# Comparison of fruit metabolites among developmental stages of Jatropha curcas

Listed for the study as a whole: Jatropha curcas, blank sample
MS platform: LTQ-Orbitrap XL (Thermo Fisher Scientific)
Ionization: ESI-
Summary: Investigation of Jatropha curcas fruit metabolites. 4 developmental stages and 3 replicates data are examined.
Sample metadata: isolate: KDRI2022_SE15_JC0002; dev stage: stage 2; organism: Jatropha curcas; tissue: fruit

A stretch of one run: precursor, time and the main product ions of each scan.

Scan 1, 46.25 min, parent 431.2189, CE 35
* m=152.990;h=100
* m=170.966;h=8

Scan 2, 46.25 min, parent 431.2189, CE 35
* m=152.957;h=100
* m=153.990;h=10
* m=171.059;h=8

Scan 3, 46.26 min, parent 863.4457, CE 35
* m=431.123;h=100
* m=511.174;h=8

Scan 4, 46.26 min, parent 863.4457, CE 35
* m=431.212;h=100
* m=432.210;h=83
* m=511.219;h=6
* m=512.290;h=4

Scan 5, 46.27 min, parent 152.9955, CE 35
* m=78.922;h=100
* m=96.950;h=44

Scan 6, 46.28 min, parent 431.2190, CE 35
* m=152.968;h=100
* m=170.992;h=7

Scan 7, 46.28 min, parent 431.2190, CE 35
* m=152.963;h=100
* m=154.015;h=16
* m=170.972;h=9

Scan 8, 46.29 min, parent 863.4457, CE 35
* m=431.219;h=100
* m=511.065;h=8

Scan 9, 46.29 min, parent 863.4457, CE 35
* m=431.225;h=100
* m=432.215;h=75
* m=511.170;h=9

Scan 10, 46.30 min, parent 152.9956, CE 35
* m=78.918;h=100
* m=96.990;h=44

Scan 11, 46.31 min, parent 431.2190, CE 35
* m=153.003;h=100
* m=154.001;h=16
* m=170.987;h=9

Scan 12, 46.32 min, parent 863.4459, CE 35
* m=431.135;h=100
* m=511.122;h=6

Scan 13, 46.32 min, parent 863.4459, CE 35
* m=431.201;h=100
* m=432.199;h=85
* m=511.194;h=9
* m=512.018;h=3

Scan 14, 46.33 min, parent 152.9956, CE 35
* m=78.949;h=100
* m=96.991;h=53

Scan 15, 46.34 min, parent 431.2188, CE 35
* m=152.986;h=100
* m=171.068;h=8

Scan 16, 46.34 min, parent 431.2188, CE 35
* m=152.983;h=100
* m=154.030;h=21
* m=171.060;h=9
* m=172.042;h=2

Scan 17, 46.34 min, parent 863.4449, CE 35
* m=431.127;h=100
* m=511.108;h=8

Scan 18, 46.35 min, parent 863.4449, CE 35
* m=431.130;h=89
* m=432.149;h=100
* m=511.173;h=7
* m=512.183;h=6

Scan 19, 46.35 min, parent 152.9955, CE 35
* m=78.920;h=100
* m=97.050;h=51

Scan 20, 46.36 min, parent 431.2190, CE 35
* m=153.003;h=100
* m=170.998;h=8

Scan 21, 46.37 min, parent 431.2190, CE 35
* m=152.962;h=100
* m=154.068;h=19
* m=170.927;h=9

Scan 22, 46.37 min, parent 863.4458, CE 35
* m=431.201;h=100
* m=511.104;h=8

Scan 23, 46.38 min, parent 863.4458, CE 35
* m=431.155;h=99
* m=432.226;h=100
* m=511.299;h=5
* m=512.121;h=6

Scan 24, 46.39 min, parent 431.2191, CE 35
* m=152.997;h=100
* m=171.013;h=8

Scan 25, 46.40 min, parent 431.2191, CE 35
* m=152.970;h=100
* m=154.021;h=17
* m=171.023;h=7
* m=172.033;h=2

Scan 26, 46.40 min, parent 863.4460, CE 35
* m=431.186;h=100
* m=511.192;h=7

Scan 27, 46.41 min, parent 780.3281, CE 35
* m=431.139;h=100
* m=467.010;h=4
* m=512.723;h=10
* m=590.217;h=5
* m=637.466;h=4
* m=674.216;h=7
* m=759.409;h=7
* m=761.864;h=24

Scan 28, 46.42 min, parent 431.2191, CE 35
* m=153.003;h=100
* m=170.998;h=8

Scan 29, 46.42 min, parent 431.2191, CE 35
* m=152.975;h=100
* m=153.970;h=19
* m=171.033;h=8

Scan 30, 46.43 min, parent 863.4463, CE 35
* m=431.220;h=100
* m=511.115;h=6
